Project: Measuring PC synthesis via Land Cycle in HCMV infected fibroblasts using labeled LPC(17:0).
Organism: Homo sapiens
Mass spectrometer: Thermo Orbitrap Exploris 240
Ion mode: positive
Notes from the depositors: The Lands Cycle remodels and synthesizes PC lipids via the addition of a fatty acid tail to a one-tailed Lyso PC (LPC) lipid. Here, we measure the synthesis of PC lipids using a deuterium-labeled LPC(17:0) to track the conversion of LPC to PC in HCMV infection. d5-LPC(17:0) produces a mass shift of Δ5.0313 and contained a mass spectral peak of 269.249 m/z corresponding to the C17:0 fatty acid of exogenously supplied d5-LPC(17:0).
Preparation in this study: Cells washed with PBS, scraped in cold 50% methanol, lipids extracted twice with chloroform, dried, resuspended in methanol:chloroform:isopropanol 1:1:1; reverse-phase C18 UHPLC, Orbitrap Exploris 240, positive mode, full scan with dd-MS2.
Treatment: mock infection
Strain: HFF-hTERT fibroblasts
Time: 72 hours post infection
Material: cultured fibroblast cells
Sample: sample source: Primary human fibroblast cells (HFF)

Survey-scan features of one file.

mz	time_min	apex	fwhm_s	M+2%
791.5973	5.62	1.6e5	3	-
852.7250	5.62	1.3e5	4	-
790.6010	5.62	1.2e5	3	-
439.2560	5.62	1.2e5	5	-
299.2943	5.62	1.2e5	4	-
415.3577	5.62	1.2e5	3	-
798.6983	5.62	1.1e5	3	-
472.2855	5.62	9.7e4	5	-
327.3257	5.62	9.5e4	5	-
484.4168	5.62	8.8e4	4	-
693.6132	5.62	7.9e4	10	-
427.2903	5.62	7.7e4	4	-
528.4791	5.62	7.7e4	5	-
363.2530	5.62	7.6e4	18	-
660.4890	5.62	7.4e4	38	-
467.3512	5.62	7.0e4	3	-
420.3130	5.62	6.8e4	4	-
642.6026	5.62	6.7e4	5	-
721.4891	5.62	6.5e4	3	-
213.1849	5.62	6.3e4	4	-
642.3422	5.62	6.1e4	35	-
449.2725	5.62	5.8e4	6	-
223.0636	5.62	5.1e4	30	-
311.2943	5.62	5.1e4	24	-
397.2715	5.63	6.0e5	5	-
767.6345	5.63	4.9e5	5	29
444.3853	5.63	3.3e5	5	-
449.2847	5.63	3.3e5	4	-
428.2794	5.63	2.4e5	5	-
537.1913	5.63	1.9e5	5	-
296.2946	5.63	1.6e5	5	-
772.5907	5.63	1.6e5	4	-
809.6082	5.63	1.5e5	4	-
445.3491	5.63	1.5e5	4	-
495.3077	5.63	1.4e5	5	-
511.2552	5.63	1.3e5	5	-
473.2826	5.63	1.2e5	5	-
429.3187	5.63	1.2e5	7	-
494.3113	5.63	1.2e5	6	-
516.2932	5.63	1.2e5	4	-
465.2499	5.63	1.2e5	5	-
443.3889	5.63	1.1e5	4	-
399.3269	5.63	1.1e5	5	-
345.3362	5.63	1.0e5	3	-
834.2372	5.63	1.0e5	21	-
445.2496	5.63	9.8e4	5	-
466.2749	5.63	9.6e4	4	-
500.4477	5.63	9.4e4	5	-
258.2701	5.63	8.8e4	22	-
768.5762	5.63	8.2e4	4	-
517.2722	5.63	7.8e4	5	-
688.4989	5.63	7.4e4	8	-
504.4427	5.63	7.0e4	5	-
428.3223	5.63	6.7e4	5	-
579.2425	5.63	5.8e4	4	-
462.1464	5.63	5.5e4	8	-
511.3111	5.63	4.9e4	4	-
310.3103	5.64	5.2e5	5	-
517.2895	5.64	1.3e5	7	-
485.4359	5.64	1.0e5	6	-
279.0932	5.64	9.4e4	9	-
533.2370	5.64	9.1e4	4	-
735.5354	5.64	8.5e4	6	-
298.3103	5.64	7.8e4	5	-
419.3520	5.64	7.5e4	5	-
484.3843	5.64	7.3e4	121	-
797.5690	5.64	6.9e4	5	-
703.2133	5.64	6.5e4	8	-
812.7314	5.64	5.1e4	3	-
669.4857	5.66	3.4e5	6	-
664.4545	5.66	1.9e5	7	-
441.3725	5.66	1.4e5	4	-
750.5270	5.66	1.0e5	7	-
368.4250	5.66	8.3e4	8	-
437.3237	5.66	7.1e4	17	-
367.3359	5.66	5.4e4	7	-
718.5009	5.66	5.2e4	4	-
677.5820	5.67	1.1e5	7	-
734.5324	5.67	9.8e4	7	-
363.1566	5.67	7.6e4	78	-
835.2378	5.67	5.9e4	30	-
825.6764	5.68	5.5e5	6	16
494.4566	5.68	5.5e4	4	-
681.4547	5.68	4.9e4	3	-
342.3365	5.70	9.5e4	7	-
702.2129	5.70	8.7e4	11	-
808.6497	5.70	8.6e4	4	-
307.2800	5.70	6.3e4	9	-
692.4854	5.70	6.0e4	11	-
236.1726	5.70	5.0e4	5	-
402.3213	5.71	4.3e5	4	-
394.3468	5.73	1.6e5	9	-
743.5794	5.73	1.5e5	4	-
411.3080	5.73	1.4e5	5	-
724.5119	5.73	8.9e4	14	-
490.4465	5.73	7.1e4	4	-
374.3434	5.73	6.7e4	4	-
397.3098	5.73	5.6e4	4	-
738.9908	5.73	5.2e4	3	-
441.3550	5.74	1.2e5	4	-
